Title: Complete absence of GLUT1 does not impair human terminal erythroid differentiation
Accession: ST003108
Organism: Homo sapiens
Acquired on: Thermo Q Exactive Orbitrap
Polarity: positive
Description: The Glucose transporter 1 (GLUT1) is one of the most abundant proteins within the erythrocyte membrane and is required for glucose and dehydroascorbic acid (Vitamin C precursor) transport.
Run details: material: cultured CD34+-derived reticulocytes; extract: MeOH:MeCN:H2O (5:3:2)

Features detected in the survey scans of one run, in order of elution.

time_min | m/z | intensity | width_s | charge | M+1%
2.33 | 625.1780 | 8.2e3 | 4 | - | -
2.34 | 328.3206 | 1.3e5 | 4 | 1 | 20
2.34 | 350.3026 | 2.4e4 | 3 | - | -
2.34 | 284.2944 | 2.0e4 | 4 | - | -
2.34 | 835.5986 | 8.7e3 | 6 | - | -
2.34 | 844.6179 | 7.9e3 | 4 | - | -
2.34 | 185.0613 | 7.4e3 | 5 | - | -
2.34 | 824.5563 | 7.1e3 | 5 | - | -
2.35 | 321.2397 | 3.6e4 | 4 | - | -
2.35 | 722.5062 | 3.0e4 | 3 | - | -
2.35 | 924.2685 | 2.7e4 | 9 | 1 | 91
2.35 | 850.5521 | 2.0e4 | 39 | - | -
2.35 | 299.2578 | 1.9e4 | 4 | - | -
2.35 | 508.3759 | 1.4e4 | 14 | - | -
2.35 | 693.3964 | 1.4e4 | 2 | - | -
2.35 | 816.6417 | 1.2e4 | 5 | - | -
2.35 | 866.5407 | 9.3e3 | 10 | - | -
2.35 | 742.5722 | 7.7e3 | 10 | - | -
2.35 | 790.5299 | 6.9e3 | 3 | - | -
2.36 | 711.4074 | 5.7e4 | 2 | 1 | 48
2.36 | 678.4781 | 3.4e4 | 2 | - | -
2.36 | 706.4511 | 2.6e4 | 2 | - | -
2.36 | 736.4898 | 1.3e4 | 9 | - | -
2.36 | 135.1168 | 7.2e3 | 5 | - | -
2.36 | 952.3002 | 6.4e3 | 4 | - | -
2.37 | 659.4749 | 1.3e5 | 2 | 1 | 48
2.37 | 401.3410 | 1.2e5 | 3 | 1 | 28
2.37 | 682.5509 | 9.6e4 | 2 | 1 | 49
2.37 | 634.4516 | 3.6e4 | 2 | - | -
2.37 | 491.3106 | 1.1e4 | 2 | - | -
2.37 | 383.3303 | 1.1e4 | 4 | - | -
2.37 | 367.2635 | 1.0e4 | 8 | - | -
2.37 | 628.1953 | 9.0e3 | 6 | - | -
2.37 | 116.0821 | 7.7e3 | 5 | - | -
2.37 | 790.6215 | 7.6e3 | 4 | - | -
2.37 | 106.9510 | 7.1e3 | 4 | - | -
2.37 | 255.0583 | 7.0e3 | 10 | - | -
2.38 | 695.4120 | 8.2e4 | 2 | 1 | 41
2.38 | 690.4567 | 4.6e4 | 3 | - | -
2.38 | 590.4255 | 3.7e4 | 3 | 1 | 32
2.38 | 414.2693 | 1.1e4 | 8 | - | -
2.38 | 232.8965 | 9.7e3 | 34 | - | -
2.38 | 807.6339 | 9.6e3 | 4 | - | -
2.38 | 677.5492 | 8.8e3 | 15 | - | -
2.38 | 758.2205 | 6.8e3 | 3 | - | -
2.38 | 856.5673 | 6.5e3 | 3 | - | -
2.38 | 546.3992 | 2.9e4 | 2 | - | -
2.38 | 502.3732 | 2.5e4 | 2 | - | -
2.38 | 363.2500 | 1.8e4 | 2 | - | -
2.39 | 90.9773 | 2.1e5 | 53 | - | -
2.39 | 226.9513 | 1.0e5 | 46 | - | -
2.39 | 158.9640 | 6.7e4 | 52 | - | -
2.39 | 216.9226 | 6.4e4 | 43 | - | -
2.39 | 458.3471 | 2.6e4 | 2 | - | -
2.39 | 575.5144 | 2.2e4 | 6 | 1 | 44
2.39 | 218.9196 | 2.1e4 | 42 | - | -
2.39 | 414.3211 | 1.6e4 | 2 | - | -
2.39 | 419.2763 | 1.6e4 | 2 | - | -
2.39 | 358.2950 | 8.6e3 | 3 | - | -
2.39 | 794.5653 | 8.3e3 | 5 | - | -
2.39 | 70.0489 | 7.0e3 | 4 | - | -
2.39 | 200.9721 | 6.6e3 | 4 | - | -
2.39 | 289.2008 | 6.2e3 | 3 | - | -
2.40 | 99.0558 | 2.6e5 | 2 | - | -
2.40 | 72.0691 | 2.1e5 | 4 | - | -
2.40 | 675.5427 | 7.4e4 | 49 | - | -
2.40 | 751.4381 | 6.3e4 | 2 | - | -
2.40 | 82.0533 | 6.0e4 | 4 | - | -
2.40 | 520.4358 | 4.1e4 | 5 | 1 | 38
2.40 | 477.3352 | 3.8e4 | 2 | - | -
2.40 | 776.5566 | 1.4e4 | 35 | - | -
2.40 | 315.1673 | 8.9e3 | 12 | - | -
2.40 | 780.5501 | 8.8e3 | 19 | - | -
2.40 | 125.0844 | 8.6e3 | 22 | - | -
2.40 | 287.2002 | 7.5e3 | 2 | - | -
2.41 | 322.0773 | 2.3e5 | 2 | - | -
2.41 | 248.0587 | 1.8e5 | 2 | - | -
2.41 | 355.0695 | 1.8e5 | 2 | 1 | 23
2.41 | 241.0740 | 1.3e5 | 2 | - | -
2.41 | 207.0331 | 1.0e5 | 2 | - | -
2.41 | 150.0444 | 9.9e4 | 2 | - | -
2.41 | 299.0615 | 9.8e4 | 2 | - | -
2.41 | 467.1239 | 9.5e4 | 2 | - | -
2.41 | 191.0708 | 7.0e4 | 2 | - | -
2.41 | 174.0401 | 5.8e4 | 2 | - | -
2.41 | 168.0550 | 5.0e4 | 2 | - | -
2.41 | 300.0784 | 4.6e4 | 2 | - | -
2.41 | 264.0900 | 4.5e4 | 2 | - | -
2.41 | 484.1508 | 4.4e4 | 2 | - | -
2.41 | 323.0767 | 4.4e4 | 2 | - | -
2.41 | 249.0574 | 3.2e4 | 2 | - | -
2.41 | 169.0522 | 3.1e4 | 2 | - | -
2.41 | 324.0736 | 2.8e4 | 2 | - | -
2.41 | 449.1143 | 2.6e4 | 2 | - | -
2.41 | 498.3995 | 2.5e4 | 2 | - | -
2.41 | 73.0470 | 2.0e4 | 2 | - | -
2.41 | 782.6021 | 1.2e4 | 5 | - | -
2.41 | 206.0667 | 9.8e3 | 3 | - | -
2.41 | 272.2580 | 9.3e3 | 4 | - | -
2.41 | 429.0884 | 8.2e4 | 2 | 1 | 38
2.41 | 89.5074 | 5.8e4 | 41 | - | -
2.41 | 543.0706 | 5.3e4 | 2 | 1 | 51
2.41 | 489.1059 | 5.0e4 | 2 | - | -
2.41 | 147.0804 | 3.9e4 | 2 | - | -
2.41 | 177.0397 | 2.9e4 | 2 | - | -
2.41 | 454.3733 | 2.7e4 | 4 | - | -
2.41 | 375.0943 | 2.7e4 | 2 | - | -
2.41 | 505.0801 | 2.6e4 | 2 | - | -
2.41 | 512.1826 | 2.4e4 | 3 | - | -
2.41 | 133.0136 | 1.9e4 | 2 | - | -
2.41 | 76.0401 | 1.8e4 | 6 | - | -
2.41 | 147.0666 | 1.6e4 | 2 | - | -
2.41 | 208.0325 | 1.2e4 | 2 | - | -
2.41 | 622.4073 | 1.0e4 | 6 | - | -
2.41 | 841.5283 | 1.0e4 | 16 | - | -
2.41 | 876.5667 | 1.0e4 | 29 | - | -
2.41 | 759.6361 | 9.5e3 | 8 | - | -
2.41 | 837.6822 | 8.9e3 | 10 | - | -
2.41 | 126.0915 | 8.7e3 | 9 | - | -
2.41 | 165.0771 | 8.4e3 | 5 | - | -
2.41 | 796.5800 | 8.4e3 | 8 | - | -
2.41 | 408.3679 | 7.6e3 | 7 | - | -
2.42 | 410.3472 | 3.7e4 | 2 | - | -
2.42 | 366.3211 | 3.2e4 | 3 | - | -
2.42 | 415.3028 | 2.3e4 | 2 | - | -
2.42 | 783.0675 | 9.3e3 | 3 | - | -
2.42 | 340.3935 | 7.5e3 | 6 | - | -
2.42 | 769.5547 | 6.6e3 | 4 | - | -
2.43 | 530.3239 | 1.3e5 | 3 | 1 | 29
2.43 | 327.2504 | 6.7e4 | 2 | - | -
2.43 | 305.2684 | 6.2e4 | 2 | - | -
2.43 | 552.3059 | 4.3e4 | 3 | 1 | 30
2.43 | 349.2944 | 2.1e4 | 2 | - | -
2.43 | 350.3262 | 1.9e4 | 3 | - | -
2.43 | 574.2875 | 1.2e4 | 2 | - | -
2.43 | 728.5870 | 1.2e4 | 2 | - | -
2.43 | 185.1146 | 7.3e3 | 9 | - | -
2.44 | 283.2243 | 9.1e4 | 2 | - | -
2.44 | 322.2950 | 3.8e4 | 2 | - | -
2.44 | 830.5507 | 2.8e4 | 20 | 1 | 52
2.44 | 775.5683 | 1.7e4 | 17 | - | -
2.44 | 217.1587 | 1.2e4 | 2 | - | -
2.44 | 694.4640 | 1.2e4 | 6 | - | -
2.44 | 415.3569 | 9.6e3 | 2 | - | -
2.44 | 261.2424 | 5.4e4 | 2 | - | -
2.44 | 259.2057 | 2.9e4 | 2 | - | -
2.44 | 228.2322 | 1.7e4 | 4 | - | -
2.44 | 454.2925 | 1.4e4 | 3 | - | -
2.44 | 534.4516 | 7.6e3 | 3 | - | -
2.45 | 702.4935 | 2.4e5 | 2 | 1 | 47
2.45 | 545.3109 | 1.8e5 | 2 | - | -
2.45 | 657.4359 | 1.6e5 | 2 | 1 | 40
2.45 | 267.1226 | 1.4e5 | 2 | - | -
2.45 | 601.3734 | 1.3e5 | 2 | - | -
2.45 | 323.1852 | 1.0e5 | 2 | - | -
2.45 | 489.2482 | 5.9e4 | 2 | - | -
2.45 | 747.4051 | 5.2e4 | 2 | - | -
2.45 | 737.3764 | 4.2e4 | 2 | - | -
2.45 | 557.5037 | 3.6e4 | 5 | 1 | 45
2.45 | 107.0497 | 3.5e4 | 2 | - | -
2.45 | 163.1118 | 3.3e4 | 2 | - | -
2.45 | 329.2697 | 1.4e4 | 39 | - | -
2.45 | 797.5502 | 1.3e4 | 13 | - | -
2.45 | 732.5461 | 1.1e4 | 3 | - | -
2.45 | 419.3152 | 8.8e3 | 2 | - | -
2.46 | 74.0973 | 1.7e5 | 28 | - | -
2.46 | 251.0466 | 5.9e4 | 3 | - | -
2.46 | 558.3188 | 4.9e4 | 3 | 1 | 31
2.46 | 677.4018 | 4.3e4 | 3 | 1 | 51
2.46 | 655.4198 | 3.8e4 | 2 | - | -
2.46 | 466.2927 | 3.6e4 | 5 | 1 | 32
2.46 | 774.5639 | 3.3e4 | 20 | - | -
2.46 | 644.4937 | 3.3e4 | 4 | 1 | 38
2.46 | 259.1692 | 2.6e4 | 3 | - | -
2.46 | 688.5198 | 2.1e4 | 2 | - | -
2.46 | 580.3009 | 1.5e4 | 3 | - | -
2.46 | 684.5597 | 9.1e3 | 2 | - | -
2.47 | 595.1364 | 1.5e4 | 2 | - | -
2.47 | 488.2742 | 1.2e4 | 4 | - | -
2.47 | 790.5313 | 8.1e3 | 5 | - | -
2.48 | 600.4676 | 5.8e4 | 3 | 1 | 27
2.48 | 635.1285 | 1.3e4 | 3 | - | -
2.48 | 658.2047 | 9.8e3 | 3 | - | -
2.49 | 556.4414 | 1.4e5 | 3 | 1 | 31
2.49 | 698.5288 | 1.2e4 | 35 | - | -
2.49 | 315.2295 | 8.6e3 | 4 | - | -
2.49 | 758.2208 | 7.9e3 | 13 | - | -
2.49 | 303.2314 | 7.6e3 | 2 | - | -
2.49 | 111.5223 | 7.1e3 | 6 | - | -
2.50 | 512.4154 | 2.2e5 | 3 | 1 | 30
2.50 | 683.2091 | 4.0e4 | 2 | - | -
2.50 | 420.2140 | 3.1e4 | 2 | - | -
2.50 | 676.5462 | 3.1e4 | 42 | - | -
2.50 | 517.3707 | 2.8e4 | 3 | - | -
2.50 | 796.5473 | 2.8e4 | 18 | - | -
2.50 | 807.6338 | 1.0e4 | 26 | - | -
2.50 | 540.4463 | 8.4e3 | 4 | - | -
2.50 | 720.5890 | 6.4e3 | 4 | - | -
2.50 | 561.3601 | 2.2e5 | 2 | 1 | 43
2.50 | 505.2973 | 8.7e4 | 2 | - | -
2.50 | 473.3445 | 8.5e4 | 3 | 1 | 26
2.50 | 401.3411 | 4.3e4 | 3 | 1 | 29
2.50 | 480.3081 | 3.6e4 | 3 | - | -
2.50 | 624.4283 | 3.6e4 | 2 | - | -
2.50 | 452.3941 | 3.2e4 | 3 | - | -
2.50 | 604.3110 | 2.4e4 | 12 | 1 | 34
2.50 | 239.1487 | 2.1e4 | 3 | - | -
2.50 | 496.4201 | 1.8e4 | 3 | - | -
2.50 | 455.3128 | 1.1e4 | 3 | - | -
2.50 | 760.4912 | 1.0e4 | 12 | - | -
2.50 | 796.5806 | 9.6e3 | 7 | - | -
2.50 | 318.1668 | 7.4e3 | 14 | - | -
2.50 | 204.1231 | 6.1e3 | 6 | - | -
2.51 | 429.3183 | 2.2e5 | 3 | 1 | 23
2.51 | 385.2920 | 1.5e5 | 3 | 1 | 23
2.51 | 363.3101 | 1.1e5 | 3 | 1 | 21
2.51 | 195.1226 | 6.3e4 | 3 | - | -
2.51 | 408.3680 | 5.4e4 | 3 | - | -
2.51 | 415.3202 | 3.6e4 | 2 | - | -
2.51 | 614.3399 | 3.1e4 | 11 | 1 | 32
2.51 | 437.3020 | 3.0e4 | 2 | - | -
2.51 | 407.3363 | 2.5e4 | 3 | - | -
2.51 | 562.3268 | 2.5e4 | 11 | 1 | 31
2.51 | 116.1437 | 2.4e4 | 15 | - | -
2.51 | 640.5352 | 1.5e4 | 3 | - | -
2.51 | 441.2973 | 1.1e4 | 18 | - | -
2.51 | 682.3276 | 9.2e3 | 7 | - | -
2.51 | 132.9873 | 6.6e3 | 6 | - | -
2.51 | 131.9298 | 6.4e3 | 4 | - | -
2.52 | 341.2659 | 1.2e5 | 4 | 1 | 17
2.52 | 151.0964 | 8.5e4 | 3 | - | -
2.52 | 336.3105 | 8.2e4 | 4 | 1 | 23
2.52 | 107.0707 | 2.2e4 | 4 | - | -
2.53 | 364.3417 | 3.5e4 | 5 | - | -
2.53 | 544.3394 | 2.5e4 | 5 | - | -
2.53 | 155.1291 | 2.2e4 | 10 | - | -
2.53 | 566.3211 | 1.1e4 | 4 | - | -
2.53 | 538.3135 | 8.9e3 | 3 | - | -
2.53 | 169.1447 | 7.3e3 | 5 | - | -
2.54 | 126.1028 | 8.2e4 | 12 | - | -
2.54 | 372.3581 | 6.3e4 | 3 | - | -
2.54 | 336.3257 | 5.5e4 | 2 | - | -
2.54 | 365.2563 | 3.3e4 | 2 | - | -
2.54 | 376.3183 | 3.1e4 | 3 | - | -
2.54 | 138.1026 | 2.2e4 | 30 | - | -
2.54 | 508.3031 | 1.8e4 | 3 | - | -
2.54 | 177.1134 | 7.4e3 | 9 | - | -
2.54 | 859.5851 | 6.9e3 | 6 | - | -
2.54 | 148.0968 | 6.3e3 | 4 | - | -
2.55 | 136.0870 | 4.2e4 | 11 | - | -
2.55 | 104.1075 | 2.3e4 | 13 | - | -
2.55 | 194.1400 | 7.1e3 | 7 | - | -
2.56 | 596.5088 | 1.2e4 | 3 | - | -
2.56 | 646.2778 | 1.0e4 | 13 | - | -
2.56 | 856.5692 | 8.7e3 | 10 | - | -
2.56 | 115.0869 | 6.0e3 | 3 | - | -
2.57 | 319.2840 | 5.9e4 | 5 | - | -
2.57 | 552.3291 | 5.1e4 | 3 | 1 | 36
2.57 | 650.4749 | 3.7e4 | 16 | 1 | 41
2.57 | 548.3589 | 1.9e4 | 11 | - | -
2.57 | 841.5740 | 1.8e4 | 16 | - | -
2.57 | 574.3110 | 1.8e4 | 3 | - | -
2.57 | 672.4552 | 1.7e4 | 12 | - | -
2.57 | 383.3306 | 1.5e4 | 6 | - | -
2.57 | 599.4278 | 1.4e4 | 3 | - | -
2.57 | 393.2976 | 1.3e4 | 45 | - | -
2.57 | 844.6182 | 9.3e3 | 5 | - | -
2.57 | 759.6361 | 9.2e3 | 26 | - | -
2.57 | 794.5642 | 8.1e3 | 8 | - | -
2.57 | 527.3798 | 6.7e3 | 6 | - | -
2.57 | 144.1019 | 5.9e3 | 7 | - | -
2.57 | 454.2925 | 1.3e5 | 4 | 1 | 21
2.57 | 374.3028 | 4.1e4 | 3 | - | -
2.57 | 476.2746 | 4.0e4 | 4 | 1 | 28
2.57 | 397.3817 | 1.4e4 | 4 | - | -
2.57 | 782.6024 | 1.1e4 | 4 | - | -
2.57 | 795.5329 | 1.0e4 | 25 | - | -
2.57 | 214.1129 | 7.5e3 | 11 | - | -
2.57 | 799.6360 | 7.1e3 | 7 | - | -
2.57 | 97.5149 | 7.0e3 | 5 | - | -
2.58 | 99.0559 | 2.6e5 | 6 | - | -
2.58 | 341.3162 | 2.4e5 | 2 | 1 | 23
2.58 | 72.0691 | 2.1e5 | 2 | - | -
2.58 | 363.2981 | 1.3e5 | 2 | - | -
2.58 | 123.0794 | 8.8e4 | 2 | - | -
2.58 | 297.2399 | 8.3e4 | 3 | 1 | 19
2.58 | 82.0534 | 6.2e4 | 2 | - | -
2.58 | 275.2580 | 6.1e4 | 2 | - | -
2.58 | 352.3208 | 4.9e4 | 3 | 1 | 25
2.58 | 97.0766 | 4.8e4 | 12 | - | -
2.58 | 386.3739 | 3.5e4 | 2 | - | -
2.58 | 112.0509 | 1.7e4 | 11 | - | -
2.58 | 498.2565 | 1.2e4 | 5 | - | -
2.58 | 152.1182 | 1.2e4 | 10 | - | -
2.58 | 792.5855 | 1.1e4 | 31 | - | -
2.58 | 838.6313 | 9.6e3 | 37 | - | -
2.58 | 835.5994 | 9.2e3 | 13 | - | -
2.58 | 866.5426 | 7.6e3 | 8 | - | -
2.58 | 191.1279 | 7.5e3 | 8 | - | -
2.58 | 759.5729 | 7.4e3 | 8 | - | -
2.58 | 798.5984 | 7.4e3 | 5 | - | -
2.58 | 153.0770 | 7.3e3 | 20 | - | -
2.58 | 821.6223 | 7.3e3 | 4 | - | -
2.58 | 754.5720 | 7.1e3 | 6 | - | -
2.58 | 170.1540 | 6.9e3 | 4 | - | -
2.58 | 419.3138 | 6.1e3 | 3 | - | -
2.59 | 746.5668 | 9.0e3 | 5 | - | -
2.59 | 841.5276 | 7.9e3 | 20 | - | -
2.60 | 282.1361 | 6.1e4 | 4 | 2 | 39
2.60 | 73.0657 | 5.2e4 | 2 | - | -
2.60 | 563.2650 | 3.8e4 | 4 | 1 | 35
2.60 | 578.3451 | 1.8e4 | 4 | - | -
2.60 | 702.5354 | 1.5e4 | 3 | - | -
2.60 | 773.5511 | 1.3e4 | 25 | - | -
2.60 | 224.1280 | 1.2e4 | 44 | - | -
2.60 | 224.9879 | 1.0e4 | 29 | - | -
2.61 | 300.2894 | 5.2e4 | 2 | - | -
2.61 | 658.5095 | 3.3e4 | 4 | 1 | 39
2.61 | 184.8888 | 2.8e4 | 35 | - | -
2.61 | 311.1261 | 1.7e4 | 6 | - | -
2.61 | 824.5535 | 8.0e3 | 8 | - | -
2.61 | 742.5719 | 7.9e3 | 7 | - | -
2.61 | 810.6538 | 7.4e3 | 6 | - | -
2.61 | 749.5292 | 7.1e3 | 10 | - | -
2.61 | 800.5793 | 6.8e3 | 5 | - | -
2.62 | 85.0767 | 2.4e5 | 2 | - | -
2.62 | 72.0691 | 1.8e5 | 2 | - | -
2.62 | 163.0978 | 1.0e5 | 4 | - | -
2.62 | 98.0718 | 9.8e4 | 6 | - | -
2.62 | 87.0924 | 8.3e4 | 2 | - | -
2.62 | 123.0792 | 6.4e4 | 6 | - | -
2.62 | 95.0610 | 5.3e4 | 2 | - | -
2.62 | 110.0717 | 5.1e4 | 13 | - | -
2.62 | 96.0562 | 3.8e4 | 6 | - | -
2.62 | 96.0688 | 2.6e4 | 7 | - | -
2.62 | 108.0561 | 2.0e4 | 8 | - | -
2.62 | 152.0818 | 1.9e4 | 10 | - | -
2.62 | 117.0662 | 1.7e4 | 16 | - | -
2.62 | 107.0608 | 1.6e4 | 11 | - | -
2.62 | 111.0557 | 1.4e4 | 18 | - | -
2.62 | 242.9253 | 1.3e4 | 36 | - | -
2.62 | 165.0771 | 1.3e4 | 8 | - | -
2.62 | 180.0961 | 1.3e4 | 25 | - | -
2.62 | 160.0743 | 1.2e4 | 18 | - | -
2.62 | 197.1033 | 8.3e3 | 4 | - | -
2.62 | 837.6820 | 8.3e3 | 9 | - | -
2.62 | 208.8909 | 8.3e3 | 18 | - | -
2.62 | 882.4907 | 6.4e3 | 4 | - | -
2.62 | 70.0489 | 6.3e3 | 5 | - | -
2.63 | 614.4832 | 6.1e4 | 4 | 1 | 32
2.63 | 480.3081 | 4.0e4 | 5 | 1 | 37
2.63 | 508.4569 | 1.2e4 | 3 | - | -
2.63 | 114.1029 | 9.4e3 | 9 | - | -
2.63 | 787.6624 | 8.0e3 | 6 | - | -
2.63 | 795.5708 | 7.1e3 | 6 | - | -
2.63 | 267.1565 | 7.0e3 | 7 | - | -
2.64 | 526.4309 | 2.0e5 | 4 | 1 | 29
2.64 | 610.1836 | 1.9e5 | 11 | 1 | 57
2.64 | 570.4570 | 1.1e5 | 3 | 1 | 38
2.64 | 840.5706 | 3.5e4 | 22 | - | -
2.64 | 390.3129 | 3.1e4 | 3 | - | -
2.64 | 772.5477 | 2.4e4 | 9 | - | -
2.64 | 412.2948 | 2.1e4 | 2 | - | -
2.64 | 819.5960 | 2.1e4 | 34 | - | -
2.64 | 379.3315 | 1.7e4 | 2 | - | -
2.64 | 502.2909 | 1.7e4 | 7 | - | -
2.64 | 575.4125 | 1.4e4 | 3 | - | -
2.64 | 249.9150 | 1.3e4 | 37 | - | -
2.64 | 206.8938 | 1.3e4 | 33 | - | -
2.64 | 619.4386 | 1.1e4 | 3 | - | -
2.64 | 138.9064 | 8.2e3 | 33 | - | -
2.64 | 753.5876 | 7.8e3 | 18 | - | -
2.64 | 80.9486 | 1.8e5 | 49 | - | -
2.64 | 487.3601 | 6.5e4 | 4 | 1 | 27
2.64 | 326.3050 | 5.1e4 | 3 | - | -
2.64 | 382.2714 | 2.8e4 | 17 | 1 | 24
2.64 | 531.3865 | 2.4e4 | 4 | - | -
2.64 | 790.5282 | 1.6e4 | 30 | 1 | 52
2.64 | 510.4360 | 1.6e4 | 3 | - | -
2.64 | 690.5059 | 1.2e4 | 22 | - | -
2.64 | 185.0613 | 7.8e3 | 12 | - | -
2.64 | 778.5359 | 7.8e3 | 13 | - | -
2.64 | 301.1407 | 7.2e3 | 8 | - | -
2.64 | 859.5859 | 5.9e3 | 4 | - | -
2.65 | 140.0818 | 2.2e5 | 6 | - | -
2.65 | 162.9069 | 4.4e4 | 35 | - | -
2.65 | 313.1543 | 1.5e4 | 4 | - | -
2.65 | 154.0974 | 9.9e3 | 11 | - | -
2.65 | 185.1146 | 7.0e3 | 4 | - | -
2.66 | 195.1226 | 6.2e4 | 4 | - | -
2.66 | 466.4099 | 2.2e4 | 4 | - | -
2.66 | 96.9223 | 2.1e4 | 48 | - | -
2.66 | 344.0585 | 1.1e4 | 47 | - | -
2.66 | 404.2534 | 9.4e3 | 16 | - | -
2.66 | 817.5833 | 6.6e3 | 4 | - | -
2.67 | 443.3338 | 1.9e5 | 4 | 1 | 27
2.67 | 399.3077 | 1.6e5 | 4 | 1 | 22
2.67 | 151.0964 | 1.4e5 | 4 | 1 | 7
2.67 | 378.3574 | 6.0e4 | 4 | 1 | 23
2.67 | 422.3835 | 4.9e4 | 4 | 1 | 24
